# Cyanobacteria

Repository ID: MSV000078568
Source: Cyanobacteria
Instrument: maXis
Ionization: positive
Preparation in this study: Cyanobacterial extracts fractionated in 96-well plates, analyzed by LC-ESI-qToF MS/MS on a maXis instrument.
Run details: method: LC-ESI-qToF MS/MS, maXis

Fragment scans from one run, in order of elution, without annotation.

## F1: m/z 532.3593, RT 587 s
m/z 173.088 (7) 209.120 (5) 216.169 (7) 265.967 (5) 329.241 (6) 365.130 (5) 389.392 (5) 400.295 (5) 402.300 (7) 452.238 (5) 465.217 (7) 496.343 (6) 521.366 (10) 521.882 (6) 522.383 (5) 529.315 (9) 529.365 (7) 529.817 (7) 529.876 (5) 530.323 (10) 530.363 (11) 532.358 (100).

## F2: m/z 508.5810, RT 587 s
m/z 156.091 (8) 158.963 (8) 177.114 (10) 195.001 (9) 232.132 (6) 234.089 (8) 254.138 (7) 267.215 (6) 284.297 (7) 306.893 (7) 330.184 (6) 336.803 (6) 362.230 (7) 365.191 (7) 425.166 (6) 437.225 (6) 442.874 (8) 465.346 (7) 487.390 (6) 501.204 (7) 506.117 (7) 508.582 (100).

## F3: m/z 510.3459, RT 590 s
m/z 158.968 (6) 166.092 (8) 179.114 (7) 182.892 (6) 254.137 (7) 284.333 (6) 298.166 (7) 306.893 (11) 373.220 (8) 417.245 (6) 441.258 (7) 441.289 (8) 454.784 (7) 473.456 (7) 475.411 (6) 507.302 (16) 507.324 (11) 507.797 (15) 508.328 (17) 508.485 (10) 508.578 (100) 510.339 (35).

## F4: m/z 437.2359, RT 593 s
m/z 128.070 (10) 144.104 (8) 156.081 (8) 176.078 (11) 266.874 (9) 320.862 (8) 335.125 (11) 347.045 (8) 369.161 (9) 371.191 (6) 396.212 (8) 424.408 (7) 434.292 (5) 435.183 (7) 435.243 (10) 435.300 (11) 437.237 (100).

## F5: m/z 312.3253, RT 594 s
m/z 117.934 (6) 139.112 (7) 162.907 (8) 190.905 (6) 199.879 (8) 226.945 (7) 239.008 (9) 241.108 (7) 242.981 (6) 263.129 (6) 270.028 (8) 272.033 (7) 272.121 (9) 280.058 (6) 309.132 (13) 312.328 (100).

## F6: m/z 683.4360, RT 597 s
m/z 126.895 (8) 179.141 (7) 184.892 (10) 198.935 (9) 218.143 (7) 224.196 (8) 226.959 (11) 236.231 (8) 259.920 (9) 347.282 (8) 370.225 (7) 401.941 (10) 456.723 (7) 546.290 (8) 596.517 (9) 597.290 (8) 613.340 (14) 614.352 (9) 626.522 (12) 642.459 (8) 680.965 (9) 683.435 (100).

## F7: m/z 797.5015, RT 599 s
m/z 158.963 (7) 217.038 (7) 226.950 (7) 387.093 (5) 427.192 (5) 430.913 (7) 444.182 (5) 483.289 (6) 499.217 (7) 536.280 (6) 583.304 (8) 592.818 (7) 597.327 (5) 626.378 (5) 639.381 (6) 727.451 (4) 764.505 (5) 779.491 (6) 794.537 (5) 795.491 (7) 795.523 (9) 797.501 (100).

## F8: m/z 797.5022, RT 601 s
m/z 199.022 (3) 215.011 (4) 305.255 (3) 329.087 (4) 343.095 (3) 387.087 (3) 427.197 (3) 430.913 (3) 496.426 (3) 511.283 (4) 549.477 (4) 583.308 (13) 584.303 (6) 625.363 (5) 639.364 (3) 660.810 (3) 681.424 (3) 711.434 (3) 727.458 (4) 794.613 (3) 795.533 (4) 797.502 (100).

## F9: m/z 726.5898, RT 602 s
m/z 185.101 (30) 226.950 (48) 236.152 (100) 249.147 (34) 283.304 (29) 318.184 (29) 320.866 (48) 336.868 (31) 362.924 (29) 446.344 (45) 447.342 (31) 498.382 (59) 499.377 (41) 571.337 (34) 708.578 (90) 709.589 (57) 710.563 (41) 723.506 (29) 724.522 (42) 724.576 (42) 725.038 (29) 726.588 (65).

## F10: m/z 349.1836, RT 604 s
m/z 200.104 (9) 346.270 (7) 347.177 (17) 347.301 (8) 349.184 (100).

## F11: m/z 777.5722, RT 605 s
m/z 106.856 (11) 141.168 (11) 158.968 (11) 184.081 (12) 226.949 (18) 265.961 (10) 286.243 (10) 313.272 (26) 356.218 (10) 384.299 (10) 413.273 (24) 483.294 (18) 507.251 (12) 511.286 (20) 512.311 (18) 587.455 (14) 605.465 (10) 608.933 (11) 763.499 (42) 764.507 (13) 774.495 (10) 777.571 (100).

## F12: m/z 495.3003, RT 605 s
m/z 102.070 (2) 105.074 (2) 158.966 (2) 226.951 (6) 251.070 (2) 264.115 (2) 270.306 (2) 273.167 (2) 284.982 (2) 288.922 (2) 295.199 (2) 299.199 (2) 316.947 (2) 419.396 (2) 463.782 (2) 479.458 (2) 484.728 (2) 492.454 (9) 492.546 (4) 493.204 (2) 493.457 (13) 495.299 (100).

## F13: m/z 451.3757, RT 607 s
m/z 111.121 (2) 191.079 (2) 195.100 (2) 224.888 (2) 273.236 (2) 296.979 (2) 315.199 (2) 320.874 (2) 337.849 (2) 340.708 (2) 354.088 (2) 375.286 (2) 378.195 (2) 413.267 (16) 414.266 (2) 419.254 (3) 433.750 (2) 447.785 (2) 448.364 (2) 449.179 (2) 449.337 (2) 451.377 (100).

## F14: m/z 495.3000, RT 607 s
m/z 105.068 (30) 123.117 (16) 158.961 (13) 190.065 (13) 226.950 (77) 276.784 (16) 284.804 (13) 329.794 (13) 362.924 (32) 388.399 (14) 451.300 (12) 453.781 (21) 471.790 (18) 479.205 (18) 492.303 (19) 492.458 (100) 492.547 (18) 493.359 (12) 493.393 (20) 493.461 (71) 493.548 (32) 495.303 (99).

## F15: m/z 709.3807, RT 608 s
m/z 108.050 (8) 128.030 (9) 157.065 (8) 226.948 (9) 253.077 (8) 325.103 (12) 345.294 (9) 348.252 (8) 364.236 (8) 381.173 (8) 417.272 (11) 422.299 (12) 435.282 (53) 451.279 (48) 452.275 (22) 463.212 (8) 549.313 (37) 550.319 (23) 553.357 (9) 639.407 (9) 705.510 (13) 707.481 (100).

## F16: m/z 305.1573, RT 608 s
m/z 101.059 (5) 156.890 (5) 165.168 (5) 219.996 (5) 233.161 (5) 238.907 (4) 239.027 (6) 273.048 (4) 285.285 (6) 299.892 (5) 303.105 (10) 303.133 (10) 305.157 (100).

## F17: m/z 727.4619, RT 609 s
m/z 111.119 (8) 133.002 (9) 226.952 (15) 227.970 (10) 236.149 (12) 242.015 (8) 307.166 (8) 313.277 (8) 408.906 (8) 427.283 (8) 446.347 (9) 474.281 (8) 475.274 (11) 571.292 (9) 595.362 (8) 602.918 (8) 629.406 (8) 708.572 (8) 724.474 (12) 724.560 (15) 725.580 (15) 727.457 (100).

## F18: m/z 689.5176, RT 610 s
m/z 132.990 (9) 187.151 (8) 216.910 (7) 226.943 (8) 226.964 (9) 279.229 (7) 406.222 (8) 407.314 (7) 413.294 (11) 420.183 (8) 430.906 (7) 435.193 (8) 495.247 (7) 541.223 (7) 541.778 (9) 574.868 (7) 580.239 (8) 661.398 (9) 684.433 (7) 686.426 (11) 687.383 (11) 689.516 (100).

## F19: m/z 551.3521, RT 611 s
m/z 161.129 (9) 212.132 (9) 232.126 (11) 311.190 (8) 337.940 (9) 343.221 (9) 347.093 (10) 349.235 (10) 387.392 (9) 430.440 (9) 481.266 (31) 484.451 (9) 519.335 (9) 544.404 (10) 548.354 (9) 548.486 (17) 548.855 (12) 549.136 (9) 549.281 (11) 549.368 (16) 549.528 (9) 551.353 (100).

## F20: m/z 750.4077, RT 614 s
m/z 693.344 (3) 709.382 (100) 710.385 (51) 711.381 (42) 712.383 (24) 750.410 (5).

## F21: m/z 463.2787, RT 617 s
m/z 90.978 (12) 135.001 (11) 141.166 (15) 158.965 (14) 184.000 (12) 226.952 (25) 239.272 (13) 257.123 (11) 328.909 (14) 387.273 (11) 430.361 (13) 439.838 (13) 444.970 (14) 455.830 (13) 460.290 (12) 460.800 (24) 461.240 (16) 461.278 (13) 461.333 (17) 461.370 (13) 461.490 (12) 463.285 (100).

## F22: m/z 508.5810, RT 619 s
m/z 152.954 (2) 172.130 (2) 195.002 (2) 226.949 (2) 251.152 (2) 256.287 (2) 284.320 (2) 287.082 (2) 306.900 (3) 308.885 (4) 339.342 (2) 389.293 (2) 411.215 (2) 424.149 (2) 438.247 (2) 441.263 (2) 473.331 (2) 481.022 (2) 506.357 (2) 506.473 (10) 506.562 (3) 508.579 (100).

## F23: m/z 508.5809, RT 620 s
m/z 105.075 (4) 129.985 (3) 142.057 (3) 158.971 (3) 188.102 (4) 228.135 (3) 239.978 (4) 248.732 (4) 253.172 (3) 256.273 (3) 256.296 (4) 265.913 (3) 306.890 (9) 396.894 (3) 473.332 (4) 477.280 (6) 488.274 (3) 505.335 (8) 506.469 (8) 506.556 (6) 507.014 (3) 508.582 (100).

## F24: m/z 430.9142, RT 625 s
m/z 123.121 (3) 149.024 (4) 158.962 (17) 178.228 (3) 226.951 (100) 227.956 (7) 252.890 (3) 260.935 (4) 293.218 (4) 294.943 (5) 311.288 (3) 320.857 (5) 327.197 (3) 360.312 (3) 362.924 (6) 388.350 (4) 415.250 (5) 428.234 (8) 428.283 (10) 429.173 (5) 429.312 (13) 429.365 (9).

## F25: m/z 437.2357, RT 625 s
m/z 184.884 (7) 211.038 (7) 213.049 (8) 225.025 (7) 311.956 (9) 320.864 (14) 346.792 (8) 350.128 (7) 434.197 (8) 434.288 (7) 435.210 (6) 435.347 (8) 435.463 (8) 437.235 (100).

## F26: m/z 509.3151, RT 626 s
m/z 105.075 (8) 183.113 (8) 226.953 (9) 238.919 (8) 254.243 (9) 265.264 (10) 266.809 (10) 270.307 (8) 284.999 (12) 297.154 (11) 309.178 (8) 381.169 (9) 421.216 (8) 453.784 (8) 458.004 (8) 470.224 (9) 506.376 (9) 506.472 (46) 507.323 (68) 507.472 (33) 507.572 (10) 509.317 (100).

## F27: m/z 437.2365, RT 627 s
m/z 165.027 (8) 182.005 (8) 186.887 (9) 232.988 (8) 238.215 (12) 245.997 (10) 252.883 (10) 255.126 (9) 265.960 (9) 285.113 (9) 298.872 (8) 305.209 (8) 320.866 (10) 340.807 (8) 341.200 (9) 367.121 (9) 395.214 (8) 406.210 (9) 421.322 (8) 435.288 (8) 435.344 (10) 437.236 (100).

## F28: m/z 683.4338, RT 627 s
m/z 209.042 (8) 252.871 (8) 277.914 (8) 280.161 (8) 300.895 (12) 304.871 (9) 320.864 (8) 328.862 (9) 388.850 (12) 401.088 (8) 401.211 (7) 406.427 (8) 418.207 (8) 437.222 (8) 448.872 (7) 463.254 (9) 510.803 (8) 556.253 (8) 626.418 (7) 667.614 (7) 681.403 (9) 683.435 (100).

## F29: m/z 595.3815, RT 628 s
m/z 184.896 (9) 197.982 (8) 226.946 (9) 252.880 (15) 301.119 (8) 315.106 (10) 356.233 (8) 362.935 (12) 363.167 (9) 377.351 (9) 423.359 (9) 456.847 (8) 458.285 (9) 472.267 (8) 503.256 (13) 525.282 (19) 525.394 (8) 549.276 (8) 574.686 (9) 593.280 (10) 593.391 (9) 595.382 (100).

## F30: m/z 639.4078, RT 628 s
m/z 165.015 (9) 177.024 (8) 213.108 (8) 226.950 (7) 252.874 (7) 266.965 (8) 283.262 (12) 333.996 (8) 407.125 (9) 431.925 (9) 437.182 (8) 449.103 (8) 500.915 (8) 553.314 (8) 561.273 (8) 569.320 (12) 570.335 (11) 586.295 (8) 635.491 (8) 637.482 (10) 637.568 (13) 639.406 (100).

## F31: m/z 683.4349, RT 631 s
m/z 135.087 (8) 136.009 (8) 147.971 (11) 161.116 (9) 226.947 (8) 261.103 (7) 265.977 (7) 268.000 (7) 326.872 (7) 336.802 (8) 349.168 (7) 444.865 (13) 511.323 (7) 548.119 (7) 583.382 (9) 593.045 (10) 613.345 (11) 664.332 (7) 666.590 (12) 681.443 (9) 681.789 (10) 683.430 (100).

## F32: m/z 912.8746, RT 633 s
m/z 129.987 (8) 226.952 (26) 265.967 (5) 302.045 (5) 338.052 (6) 418.796 (6) 430.911 (16) 443.305 (6) 482.524 (5) 494.565 (100) 495.570 (37) 496.570 (18) 517.213 (5) 523.595 (5) 545.638 (5) 560.550 (5) 575.539 (4) 685.114 (5) 686.761 (4) 779.522 (5) 780.917 (5) 910.735 (5).

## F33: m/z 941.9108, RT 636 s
m/z 90.998 (6) 165.057 (7) 217.162 (7) 227.006 (18) 295.017 (6) 363.020 (10) 431.023 (9) 433.142 (6) 453.419 (6) 468.903 (5) 481.484 (6) 504.347 (6) 520.698 (7) 522.721 (100) 522.782 (6) 523.727 (57) 524.733 (11) 524.791 (5) 525.307 (6) 537.350 (9) 635.038 (10) 843.373 (6).

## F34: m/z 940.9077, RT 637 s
m/z 227.059 (26) 265.058 (6) 266.088 (12) 311.017 (6) 321.007 (6) 379.268 (9) 393.073 (6) 400.998 (6) 402.135 (6) 431.122 (8) 463.357 (6) 494.875 (7) 495.810 (8) 520.841 (6) 522.848 (100) 523.853 (61) 523.904 (8) 524.856 (11) 567.179 (7) 571.503 (7) 772.225 (7) 815.022 (6).

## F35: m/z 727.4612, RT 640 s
m/z 159.035 (47) 165.005 (49) 253.005 (54) 277.344 (48) 309.285 (48) 321.020 (100) 385.379 (51) 459.052 (48) 481.486 (52) 525.094 (56) 526.081 (47) 593.739 (82) 644.229 (81) 645.700 (47) 685.767 (91) 686.771 (72) 690.909 (51) 696.220 (46) 724.929 (58) 725.002 (46) 725.075 (58) 725.775 (48).

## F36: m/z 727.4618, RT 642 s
m/z 124.146 (42) 201.259 (47) 227.062 (55) 237.264 (42) 254.010 (46) 306.791 (49) 307.370 (70) 310.290 (58) 363.099 (69) 385.262 (48) 467.571 (55) 468.557 (44) 499.149 (43) 525.073 (62) 527.224 (47) 536.539 (44) 591.957 (45) 642.747 (46) 685.754 (100) 720.229 (46) 724.920 (84) 725.833 (56).

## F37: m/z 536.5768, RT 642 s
m/z 122.153 (65) 198.063 (36) 217.893 (35) 225.244 (42) 227.063 (31) 266.089 (94) 271.029 (32) 274.936 (33) 277.043 (42) 281.190 (35) 318.940 (34) 363.099 (31) 365.109 (31) 371.358 (33) 406.189 (31) 424.945 (39) 448.026 (39) 454.016 (31) 469.036 (35) 533.734 (36) 534.567 (31) 536.584 (100).

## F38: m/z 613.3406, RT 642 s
m/z 121.051 (75) 132.124 (66) 183.110 (69) 209.215 (48) 227.058 (100) 269.988 (49) 321.005 (48) 346.082 (64) 358.416 (60) 370.059 (52) 398.082 (55) 443.461 (61) 475.568 (49) 527.086 (66) 530.680 (50) 545.596 (50) 547.658 (51) 569.735 (48) 610.653 (64) 611.273 (67) 611.489 (52) 611.649 (65).

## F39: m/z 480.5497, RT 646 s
m/z 135.069 (8) 188.201 (10) 190.997 (9) 195.931 (8) 270.940 (8) 278.051 (8) 306.724 (13) 308.058 (9) 379.307 (10) 395.334 (9) 420.255 (8) 425.314 (9) 441.384 (9) 441.510 (100) 442.514 (40) 444.854 (9) 477.485 (8) 477.544 (10) 477.711 (8) 478.356 (9) 478.538 (16) 478.740 (9).

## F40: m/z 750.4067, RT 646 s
m/z 193.174 (11) 227.060 (22) 326.397 (9) 337.360 (12) 431.113 (19) 444.082 (12) 511.031 (10) 559.122 (9) 561.666 (10) 575.670 (9) 613.638 (9) 639.835 (9) 683.766 (19) 686.823 (11) 709.723 (100) 710.722 (35) 711.725 (40) 711.834 (11) 712.731 (25) 747.214 (33) 747.883 (14) 748.214 (11).

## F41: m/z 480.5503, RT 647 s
m/z 108.019 (9) 126.031 (8) 130.050 (10) 163.019 (9) 179.993 (11) 203.084 (9) 212.229 (7) 243.048 (9) 354.351 (9) 367.081 (9) 384.117 (9) 398.450 (7) 434.095 (7) 441.508 (100) 442.513 (55) 443.507 (8) 457.271 (10) 474.530 (9) 477.533 (14) 478.512 (13) 478.550 (10) 478.707 (7).

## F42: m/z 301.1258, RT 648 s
m/z 95.952 (28) 133.845 (30) 141.054 (31) 145.172 (35) 156.153 (31) 180.012 (38) 184.977 (100) 252.994 (36) 253.024 (53) 260.196 (36) 260.231 (34) 261.305 (26) 283.066 (31) 283.314 (30) 284.320 (27) 285.180 (35) 299.243 (27) 299.296 (32) 299.326 (44) 299.357 (48).

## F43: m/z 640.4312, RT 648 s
m/z 159.042 (68) 189.224 (58) 244.067 (55) 270.089 (55) 279.813 (68) 357.371 (66) 395.365 (62) 449.387 (57) 469.815 (58) 498.552 (61) 569.585 (81) 569.686 (55) 570.722 (55) 571.631 (70) 573.589 (59) 591.578 (58) 637.600 (73) 637.694 (93) 637.771 (100) 637.854 (58) 638.684 (78) 638.840 (61).

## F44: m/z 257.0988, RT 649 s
m/z 60.059 (86) 115.930 (78) 140.178 (96) 159.196 (86) 179.187 (73) 187.154 (86) 189.172 (71) 190.181 (78) 228.259 (96) 235.019 (88) 239.258 (100) 243.952 (92) 250.302 (86).

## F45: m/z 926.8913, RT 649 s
m/z 159.040 (14) 227.064 (8) 244.059 (8) 349.430 (7) 443.511 (8) 483.007 (7) 494.801 (100) 495.805 (52) 496.806 (16) 506.791 (8) 508.829 (22) 509.818 (7) 516.169 (9) 535.146 (7) 541.066 (8) 556.258 (7) 584.155 (8) 660.744 (7) 689.899 (10) 693.147 (7) 761.176 (7) 860.870 (7).

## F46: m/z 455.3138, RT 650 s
m/z 90.105 (35) 107.055 (36) 133.144 (37) 173.166 (35) 175.098 (54) 217.153 (38) 282.701 (35) 321.018 (35) 346.700 (37) 405.335 (35) 406.972 (35) 407.309 (36) 411.502 (35) 413.466 (69) 419.488 (35) 441.530 (36) 452.435 (40) 453.444 (88) 453.506 (100) 453.551 (85) 453.668 (40) 453.698 (61).

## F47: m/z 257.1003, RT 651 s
m/z 136.159 (53) 214.171 (58) 215.159 (59) 215.990 (100) 217.003 (61) 237.221 (53) 239.269 (62) 240.285 (59) 254.296 (56) 255.265 (59) 255.295 (70).

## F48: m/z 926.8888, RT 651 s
m/z 122.157 (10) 159.041 (16) 227.061 (46) 295.067 (8) 320.137 (7) 373.413 (8) 433.652 (8) 494.802 (100) 495.805 (26) 508.712 (10) 508.829 (42) 549.536 (7) 581.229 (8) 635.193 (9) 652.162 (8) 703.249 (8) 724.144 (8) 827.664 (8) 859.950 (10) 922.476 (8) 923.044 (9) 925.017 (10).

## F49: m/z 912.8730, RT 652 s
m/z 159.040 (14) 217.009 (7) 227.059 (16) 229.064 (7) 235.263 (7) 266.083 (11) 337.091 (6) 380.397 (7) 388.138 (6) 480.780 (11) 482.789 (6) 494.805 (100) 495.807 (47) 495.934 (8) 496.806 (13) 497.816 (8) 506.559 (7) 509.832 (6) 603.091 (6) 633.597 (6) 782.978 (7) 845.509 (6).

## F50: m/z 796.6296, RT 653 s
m/z 144.176 (36) 159.043 (24) 227.060 (38) 337.094 (25) 418.471 (28) 514.620 (26) 554.676 (31) 593.092 (38) 597.744 (26) 610.759 (45) 661.106 (27) 694.856 (39) 762.990 (86) 763.997 (30) 778.996 (100) 779.982 (55) 781.010 (33) 792.974 (37) 793.995 (27) 794.924 (28) 794.968 (31) 795.052 (25).

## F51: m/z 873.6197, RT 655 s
m/z 130.021 (10) 159.004 (15) 174.994 (10) 227.006 (69) 363.018 (16) 393.433 (11) 412.442 (10) 416.852 (13) 431.014 (22) 441.407 (100) 442.406 (33) 455.419 (61) 456.429 (55) 471.068 (10) 494.689 (11) 552.367 (10) 567.011 (16) 597.518 (9) 629.553 (10) 663.095 (9) 810.735 (9) 870.968 (16).

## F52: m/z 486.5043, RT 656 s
m/z 127.136 (55) 130.019 (67) 200.996 (57) 227.003 (69) 244.930 (60) 282.881 (55) 283.192 (64) 287.216 (63) 295.013 (60) 319.015 (69) 343.323 (67) 352.898 (58) 352.979 (76) 375.287 (60) 397.458 (81) 420.991 (91) 430.478 (78) 442.411 (100) 443.372 (66) 483.401 (63) 484.443 (85) 484.529 (70).

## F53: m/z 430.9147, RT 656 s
m/z 107.994 (9) 142.165 (9) 149.058 (14) 149.082 (10) 159.002 (24) 160.002 (8) 177.155 (9) 222.192 (9) 227.006 (100) 229.011 (9) 258.131 (10) 259.184 (8) 307.261 (9) 311.373 (9) 357.278 (9) 357.312 (8) 362.280 (10) 415.354 (12) 428.331 (9) 428.394 (9) 429.274 (23) 429.381 (8).

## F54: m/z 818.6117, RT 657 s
m/z 159.005 (12) 195.105 (13) 227.005 (39) 266.028 (18) 342.232 (13) 363.014 (23) 381.094 (12) 431.013 (15) 455.428 (20) 480.973 (13) 489.426 (15) 494.680 (28) 528.675 (12) 531.493 (14) 551.448 (14) 629.584 (29) 630.599 (20) 642.610 (18) 713.726 (18) 731.713 (12) 815.709 (90) 816.712 (100).

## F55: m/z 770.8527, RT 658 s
m/z 227.061 (100) 295.075 (15) 363.095 (22) 431.120 (21) 499.141 (23) 500.150 (13) 567.157 (18) 598.757 (13) 635.183 (37) 636.189 (12) 644.851 (11) 669.735 (11) 701.736 (15) 703.207 (11) 736.960 (28) 737.954 (11) 752.969 (17) 753.978 (11) 765.480 (11) 767.885 (11) 768.788 (10) 768.900 (11).

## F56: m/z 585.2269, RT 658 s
m/z 122.159 (36) 159.045 (52) 175.118 (46) 243.039 (36) 287.288 (38) 311.045 (41) 315.308 (39) 375.378 (39) 380.090 (35) 448.110 (36) 451.234 (39) 490.471 (39) 526.471 (80) 534.461 (47) 536.833 (58) 549.516 (78) 550.509 (100) 553.456 (39) 582.637 (47) 583.585 (48) 583.630 (48) 583.711 (54).

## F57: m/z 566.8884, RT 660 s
m/z 132.137 (12) 159.001 (60) 220.181 (11) 227.005 (100) 228.010 (19) 229.243 (12) 254.933 (12) 266.028 (12) 286.888 (12) 295.010 (20) 363.013 (72) 364.017 (12) 431.014 (54) 463.394 (12) 491.404 (15) 499.028 (17) 503.523 (13) 507.686 (12) 522.675 (13) 546.742 (11) 564.008 (16) 564.417 (13).

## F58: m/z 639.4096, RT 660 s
m/z 133.121 (70) 159.001 (62) 180.187 (74) 186.129 (57) 200.989 (63) 213.208 (64) 227.009 (54) 228.012 (56) 235.221 (56) 245.151 (53) 257.245 (56) 284.878 (63) 325.355 (53) 330.795 (53) 348.252 (53) 405.020 (56) 439.330 (58) 470.047 (54) 574.650 (100) 635.814 (56) 637.069 (56) 637.416 (86).

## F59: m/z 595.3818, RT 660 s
m/z 159.004 (29) 183.147 (28) 184.934 (41) 217.163 (31) 227.003 (100) 239.080 (24) 252.935 (40) 253.121 (25) 259.164 (28) 313.345 (24) 324.942 (25) 363.013 (29) 388.950 (26) 393.012 (23) 457.939 (25) 494.681 (27) 525.409 (89) 529.460 (25) 550.589 (24) 558.692 (42) 593.463 (31) 593.628 (41).

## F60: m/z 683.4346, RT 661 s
m/z 147.077 (6) 150.122 (6) 226.952 (7) 230.113 (6) 271.065 (6) 271.147 (7) 362.926 (11) 455.316 (6) 494.565 (8) 505.419 (8) 507.197 (7) 515.623 (6) 516.952 (6) 613.330 (18) 614.338 (7) 615.349 (10) 646.425 (6) 658.412 (7) 679.477 (10) 680.451 (6) 681.376 (10) 683.433 (100).

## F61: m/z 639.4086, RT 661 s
m/z 158.958 (6) 159.966 (6) 180.067 (7) 184.106 (6) 190.065 (6) 226.951 (13) 283.258 (6) 331.173 (7) 388.878 (6) 401.961 (6) 429.734 (5) 430.909 (5) 437.154 (5) 442.238 (5) 464.274 (7) 534.212 (5) 555.395 (7) 574.517 (9) 607.166 (5) 620.509 (5) 637.472 (5) 639.410 (100).

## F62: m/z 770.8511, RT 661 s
m/z 122.095 (12) 158.965 (14) 226.951 (100) 236.146 (14) 265.956 (15) 362.923 (57) 430.911 (24) 456.387 (19) 474.373 (25) 498.901 (25) 515.386 (19) 566.885 (18) 634.871 (52) 634.970 (17) 635.873 (14) 702.861 (14) 736.609 (17) 752.601 (24) 753.606 (17) 767.508 (15) 767.565 (13) 770.849 (17).

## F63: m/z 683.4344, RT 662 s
m/z 148.112 (4) 150.121 (4) 158.965 (5) 178.119 (5) 226.952 (19) 286.812 (6) 430.917 (9) 522.589 (4) 566.888 (4) 591.990 (5) 609.915 (4) 612.404 (5) 613.336 (5) 614.337 (7) 619.602 (5) 635.322 (6) 679.392 (4) 679.482 (4) 681.378 (5) 681.424 (7) 681.563 (10) 683.433 (100).
